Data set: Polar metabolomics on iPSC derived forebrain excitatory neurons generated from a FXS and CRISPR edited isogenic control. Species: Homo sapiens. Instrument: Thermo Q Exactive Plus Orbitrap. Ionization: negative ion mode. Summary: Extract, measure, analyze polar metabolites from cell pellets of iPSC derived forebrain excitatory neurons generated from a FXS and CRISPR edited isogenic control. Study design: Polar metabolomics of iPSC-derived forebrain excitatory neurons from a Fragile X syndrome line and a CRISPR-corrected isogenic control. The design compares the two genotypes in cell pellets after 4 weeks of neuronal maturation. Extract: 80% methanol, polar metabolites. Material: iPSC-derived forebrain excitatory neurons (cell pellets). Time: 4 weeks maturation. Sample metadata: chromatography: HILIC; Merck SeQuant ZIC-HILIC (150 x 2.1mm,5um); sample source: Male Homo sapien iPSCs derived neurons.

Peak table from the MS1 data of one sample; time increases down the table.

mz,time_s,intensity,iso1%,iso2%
218.068,365,7.8e4,-,-
144.019,365,7.8e4,-,-
269.116,365,7.8e4,-,-
158.054,365,7.7e4,-,-
160.070,365,6.8e4,-,-
220.084,365,6.1e4,-,-
164.057,365,5.4e4,-,-
119.035,365,5.4e4,-,-
207.088,365,5.2e4,-,-
199.098,365,5.1e4,-,-
215.068,365,4.9e4,-,-
178.073,365,4.6e4,-,-
170.071,365,4.5e4,-,-
281.116,365,4.2e4,-,-
271.095,365,4.1e4,-,-
268.095,365,4.0e4,-,-
241.121,365,4.0e4,-,-
137.071,365,4.0e4,-,-
148.070,365,4.0e4,-,-
418.103,365,3.7e4,-,-
226.092,365,3.5e4,-,-
254.116,365,3.4e4,-,-
265.121,365,3.3e4,-,-
429.155,365,9.1e4,26,-
414.171,365,5.4e4,24,-
406.127,365,5.1e4,-,-
144.045,366,1.1e5,-,-
126.019,366,1.0e5,-,-
97.003,366,5.8e4,-,-
104.034,366,5.5e4,-,-
72.008,366,4.3e4,-,-
288.060,366,3.4e4,-,-
116.034,368,2.7e5,-,-
84.044,368,7.2e4,-,-
185.154,368,3.9e4,-,-
203.067,368,3.8e4,-,-
124.990,369,1.1e5,-,-
265.057,369,8.5e4,-,-
174.055,369,5.1e4,-,-
215.023,369,5.0e4,-,-
